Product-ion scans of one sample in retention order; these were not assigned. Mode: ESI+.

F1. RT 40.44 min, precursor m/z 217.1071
    {83.0501, 2}
    {89.0606, 10}
    {101.0605, 5}
    {111.0449, 28}
    {129.0552, 15}
    {130.0327, 4}
    {147.0665, 2}
    {155.0709, 47}
    {173.0815, 75}
    {199.0967, 12}
    {201.1135, 2}
    {217.1077, 100}

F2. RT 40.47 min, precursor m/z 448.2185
    {69.0345, 100}
    {87.0450, 4}
    {149.0238, 5}
    {155.0708, 83}
    {156.0744, 4}
    {173.0819, 8}
    {241.1076, 15}
    {259.1185, 12}
    {327.1446, 3}
    {345.1562, 12}
    {431.1929, 44}
    {432.1946, 5}
    {448.2192, 35}

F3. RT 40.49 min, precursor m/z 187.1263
    {83.0865, 13}
    {88.0224, 87}
    {89.0257, 2}
    {104.9929, 15}
    {105.0487, 5}
    {128.9542, 4}
    {142.0688, 2}
    {163.0187, 28}
    {164.0223, 5}
    {181.0293, 23}
    {182.0323, 4}
    {187.1270, 100}

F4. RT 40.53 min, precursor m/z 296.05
    {59.0503, 6}
    {69.0554, 4}
    {87.0444, 4}
    {88.0766, 17}
    {108.0542, 4}
    {128.9538, 15}
    {166.0567, 4}
    {169.1581, 4}
    {184.0201, 100}
    {212.8689, 5}
    {234.9172, 6}
    {240.0829, 44}
    {250.9887, 33}
    {269.0351, 21}
    {287.3076, 4}

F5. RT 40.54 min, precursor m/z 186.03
    {83.0864, 5}
    {88.0225, 39}
    {104.9931, 15}
    {128.9541, 3}
    {139.0193, 4}
    {145.0086, 2}
    {163.0187, 100}
    {181.0294, 99}
    {182.0327, 2}

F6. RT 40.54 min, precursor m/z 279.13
    {57.0710, 13}
    {147.0922, 87}
    {148.0958, 4}
    {149.0239, 100}
    {150.0273, 5}
    {167.0342, 2}
    {205.0864, 6}

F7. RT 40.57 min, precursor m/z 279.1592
    {57.0710, 13}
    {147.0922, 57}
    {148.0956, 3}
    {149.0239, 100}
    {150.0273, 4}
    {167.0341, 3}
    {205.0870, 3}

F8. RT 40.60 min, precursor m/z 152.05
    {58.0662, 11}
    {59.0502, 1}
    {59.0741, 16}
    {89.0605, 2}
    {93.0704, 1}
    {95.0500, 1}
    {95.0862, 1}
    {107.0860, 1}
    {109.0647, 1}
    {152.0478, 100}

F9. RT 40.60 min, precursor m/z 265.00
    {100.0766, 6}
    {196.9668, 2}
    {223.9775, 46}
    {237.9938, 2}
    {241.9882, 100}
    {256.0038, 34}

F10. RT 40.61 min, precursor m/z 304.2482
    {69.0709, 15}
    {111.1176, 100}
    {112.1211, 5}
    {113.0604, 2}
    {199.1700, 36}
    {200.1735, 3}

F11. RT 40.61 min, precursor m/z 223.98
    {149.0240, 100}
    {149.0599, 14}
    {150.0268, 14}
    {177.0552, 62}
    {178.0589, 13}
    {205.1232, 14}
    {206.1269, 3}
    {223.9774, 3}

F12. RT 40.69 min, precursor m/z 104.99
    {53.0397, 20}
    {58.0663, 100}
    {60.0818, 26}
    {78.0878, 14}
    {79.9232, 16}

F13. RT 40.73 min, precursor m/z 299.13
    {57.0711, 4}
    {130.9390, 31}
    {153.0141, 8}
    {187.0018, 100}
    {188.0052, 2}
    {243.0642, 18}

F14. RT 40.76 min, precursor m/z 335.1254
    {62.9828, 18}
    {85.1023, 5}
    {90.9632, 1}
    {149.0240, 13}
    {294.9523, 19}
    {335.1264, 100}

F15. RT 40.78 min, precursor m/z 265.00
    {223.9776, 42}
    {237.9933, 3}
    {241.9882, 100}
    {256.0038, 33}

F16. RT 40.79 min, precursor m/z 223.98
    {58.0740, 5}
    {105.0345, 10}
    {149.0239, 100}
    {150.0268, 8}
    {177.0553, 39}
    {184.8885, 7}
    {223.9774, 7}

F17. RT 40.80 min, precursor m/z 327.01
    {98.9850, 100}
    {174.9928, 54}
    {251.0009, 23}

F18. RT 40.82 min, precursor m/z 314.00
    {91.0551, 100}
    {92.0584, 13}
    {149.0239, 51}
    {150.0275, 6}
    {205.0866, 4}
    {272.9705, 25}

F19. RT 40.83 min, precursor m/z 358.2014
    {135.0809, 4}
    {161.0967, 13}
    {191.1073, 100}
    {192.1107, 8}
    {358.2027, 38}

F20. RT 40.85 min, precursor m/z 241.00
    {60.0455, 57}
    {105.0341, 11}
    {155.1352, 7}
    {209.0605, 31}
    {212.8783, 10}
    {213.9934, 100}
    {223.9777, 56}
    {232.0039, 49}

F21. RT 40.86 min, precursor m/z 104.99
    {58.0662, 100}
    {60.0819, 73}

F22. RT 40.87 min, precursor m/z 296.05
    {58.9530, 3}
    {88.0768, 25}
    {103.0757, 3}
    {137.1339, 4}
    {184.0197, 100}
    {191.8292, 3}
    {193.8792, 3}
    {209.9327, 3}
    {238.8618, 4}
    {240.0826, 57}
    {240.9811, 3}
    {250.9879, 63}
    {269.0365, 44}

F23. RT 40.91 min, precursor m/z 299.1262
    {57.0710, 5}
    {114.9618, 2}
    {130.9391, 38}
    {153.0137, 8}
    {187.0018, 100}
    {243.0645, 17}

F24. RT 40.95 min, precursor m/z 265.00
    {196.9670, 2}
    {214.9782, 2}
    {223.9774, 42}
    {237.9946, 2}
    {241.9882, 100}
    {256.0039, 31}

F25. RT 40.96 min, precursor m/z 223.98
    {149.0237, 100}
    {150.0271, 10}
    {177.0548, 50}
    {206.2632, 7}
    {223.9771, 9}

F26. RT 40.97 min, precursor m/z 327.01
    {98.9850, 100}
    {174.9928, 69}
    {251.0010, 32}
    {327.0108, 5}

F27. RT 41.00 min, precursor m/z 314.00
    {91.0551, 100}
    {92.0585, 11}
    {149.0238, 52}
    {150.0276, 7}
    {205.0865, 5}
    {272.9706, 67}

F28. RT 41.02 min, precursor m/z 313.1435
    {91.0551, 100}
    {92.0587, 4}
    {149.0239, 51}
    {150.0274, 3}
    {205.0862, 4}
    {272.9706, 33}

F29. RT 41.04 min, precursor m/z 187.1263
    {83.0865, 11}
    {88.0225, 94}
    {104.9931, 28}
    {105.0488, 5}
    {142.0690, 6}
    {181.0294, 4}
    {187.1270, 100}

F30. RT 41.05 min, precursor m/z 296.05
    {80.0648, 3}
    {80.9336, 3}
    {88.0765, 20}
    {101.9455, 4}
    {184.0201, 100}
    {211.0083, 4}
    {223.9783, 5}
    {240.0824, 58}
    {250.9887, 57}
    {269.0353, 40}

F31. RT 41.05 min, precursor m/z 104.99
    {58.0663, 100}
    {60.0819, 74}
    {76.9462, 16}
    {83.0598, 21}
    {88.0224, 22}
    {88.0768, 20}
    {88.9486, 16}
    {91.9861, 17}

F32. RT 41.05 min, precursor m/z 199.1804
    {69.0709, 11}
    {74.0974, 100}
    {100.0765, 31}
    {111.1175, 15}
    {116.9728, 2}
    {175.9860, 18}
    {199.1813, 90}

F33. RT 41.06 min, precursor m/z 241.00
    {60.0456, 13}
    {90.1215, 5}
    {105.0342, 6}
    {108.8672, 6}
    {212.8817, 6}
    {213.9928, 100}
    {223.9774, 55}
    {232.0043, 55}

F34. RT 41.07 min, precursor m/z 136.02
    {51.0123, 1}
    {59.0504, 1}
    {71.0300, 1}
    {73.0656, 1}
    {136.0221, 100}

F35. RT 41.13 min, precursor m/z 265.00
    {196.9662, 3}
    {223.9776, 44}
    {241.9882, 100}
    {256.0039, 31}

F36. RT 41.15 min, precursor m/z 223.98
    {87.9324, 5}
    {149.0238, 100}
    {167.9933, 9}
    {177.0558, 45}
    {223.9772, 7}

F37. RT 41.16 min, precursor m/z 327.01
    {98.9850, 100}
    {174.9928, 54}
    {251.0010, 21}
    {327.0087, 3}

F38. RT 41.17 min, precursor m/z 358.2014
    {109.0635, 2}
    {135.0816, 3}
    {161.0965, 13}
    {191.1073, 100}
    {192.1102, 2}
    {261.0643, 2}
    {334.7576, 2}
    {358.2021, 48}

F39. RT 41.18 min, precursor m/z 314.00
    {91.0551, 100}
    {92.0583, 15}
    {149.0239, 52}
    {150.0275, 8}
    {205.0868, 5}
    {272.9704, 80}

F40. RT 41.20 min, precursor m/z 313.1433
    {91.0551, 100}
    {92.0585, 5}
    {149.0239, 53}
    {150.0278, 2}
    {205.0866, 3}
    {272.9706, 41}

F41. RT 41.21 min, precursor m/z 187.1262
    {83.0865, 11}
    {88.0224, 84}
    {104.9931, 25}
    {105.0489, 4}
    {130.9391, 2}
    {142.0690, 6}
    {187.1270, 100}

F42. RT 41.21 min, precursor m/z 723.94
    {58.9947, 3}
    {79.9853, 4}
    {464.9598, 54}
    {473.9584, 100}
    {508.2506, 5}
    {696.9183, 25}

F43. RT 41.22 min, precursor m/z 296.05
    {59.0501, 3}
    {88.0763, 25}
    {168.9215, 4}
    {184.0199, 100}
    {231.0827, 3}
    {240.0826, 52}
    {250.9879, 39}
    {269.0364, 30}
    {269.0618, 4}

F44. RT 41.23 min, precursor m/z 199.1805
    {69.0709, 10}
    {74.0974, 100}
    {75.1007, 2}
    {100.0765, 34}
    {111.1175, 13}
    {116.9730, 2}
    {117.1026, 2}
    {157.9752, 3}
    {175.9854, 14}
    {182.1547, 3}
    {199.1812, 91}

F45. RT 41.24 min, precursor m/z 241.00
    {58.9859, 4}
    {60.0454, 10}
    {81.0158, 5}
    {81.9644, 5}
    {89.9434, 6}
    {212.8818, 7}
    {213.9933, 100}
    {223.9779, 56}
    {232.0043, 62}

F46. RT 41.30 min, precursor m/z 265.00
    {223.9778, 43}
    {241.9884, 100}
    {256.0040, 33}

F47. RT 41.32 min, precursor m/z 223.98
    {60.8988, 6}
    {105.0343, 8}
    {149.0241, 100}
    {150.0276, 13}
    {165.1298, 7}
    {177.0554, 46}
    {178.0581, 9}
    {206.9050, 7}
    {212.8821, 7}
    {223.9791, 11}

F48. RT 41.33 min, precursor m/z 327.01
    {98.9850, 100}
    {174.9929, 56}
    {251.0010, 21}
    {327.0106, 3}

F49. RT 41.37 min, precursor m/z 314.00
    {91.0552, 100}
    {92.0585, 10}
    {149.0240, 52}
    {150.0272, 8}
    {205.0868, 5}
    {272.9709, 69}

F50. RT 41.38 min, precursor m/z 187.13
    {83.0865, 10}
    {88.0225, 69}
    {104.9932, 30}
    {105.0489, 4}
    {142.0693, 4}
    {187.1271, 100}

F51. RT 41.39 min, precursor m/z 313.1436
    {91.0552, 100}
    {92.0584, 5}
    {149.0240, 52}
    {150.0270, 3}
    {205.0869, 3}
    {272.9708, 37}

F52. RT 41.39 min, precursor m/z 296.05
    {55.0106, 3}
    {74.0734, 3}
    {88.0768, 17}
    {136.0668, 3}
    {168.0423, 4}
    {184.0199, 100}
    {223.9793, 6}
    {228.9745, 4}
    {240.0831, 67}
    {241.9892, 5}
    {247.7768, 4}
    {250.9887, 55}
    {269.0361, 30}
    {269.9955, 4}
    {286.1979, 4}

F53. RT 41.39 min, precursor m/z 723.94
    {61.0785, 2}
    {464.9598, 52}
    {465.9584, 4}
    {473.8942, 4}
    {473.9593, 100}
    {687.9271, 5}
    {696.9269, 20}

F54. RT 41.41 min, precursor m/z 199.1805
    {69.0708, 10}
    {74.0975, 100}
    {75.1007, 2}
    {83.0865, 2}
    {100.0766, 38}
    {111.1177, 13}
    {117.1032, 2}
    {175.9861, 9}
    {199.1815, 93}

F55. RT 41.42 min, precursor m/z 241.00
    {60.0454, 6}
    {63.9011, 5}
    {71.9183, 4}
    {97.8605, 6}
    {105.9105, 5}
    {118.9069, 6}
    {193.9259, 7}
    {209.0600, 8}
    {213.9937, 100}
    {223.9777, 46}
    {232.0045, 51}
    {233.8245, 6}

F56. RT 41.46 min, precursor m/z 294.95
    {70.0874, 2}
    {88.0771, 3}
    {157.0500, 10}
    {184.0199, 16}
    {203.0917, 5}
    {225.0440, 2}
    {240.0815, 16}
    {250.9883, 13}
    {252.7202, 2}
    {269.0358, 5}
    {276.2484, 2}
    {287.0179, 2}
    {294.9529, 100}

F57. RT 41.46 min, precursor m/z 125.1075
    {69.0456, 2}
    {108.0451, 1}
    {110.0850, 1}
    {111.0214, 24}
    {125.1080, 100}

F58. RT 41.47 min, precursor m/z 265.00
    {223.9778, 45}
    {237.9932, 2}
    {241.9884, 100}
    {256.0042, 32}

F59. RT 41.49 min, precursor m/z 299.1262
    {57.0711, 7}
    {130.9392, 42}
    {153.0140, 5}
    {187.0020, 100}
    {188.0047, 2}
    {243.0645, 20}

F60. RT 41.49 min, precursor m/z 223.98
    {79.9667, 6}
    {105.0346, 7}
    {149.0238, 100}
    {150.0264, 10}
    {177.0551, 47}
    {196.9676, 10}
    {212.8785, 7}
    {223.9792, 8}

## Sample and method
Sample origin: Avena barbata
Instrument: Q Exactive
Preparation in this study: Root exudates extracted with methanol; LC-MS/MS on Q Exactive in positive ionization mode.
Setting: hydroponic culture
Extract: methanol
Method: positive mode, MS/MS, Q Exactive
Time: 9 weeks
Material: root exudate
Data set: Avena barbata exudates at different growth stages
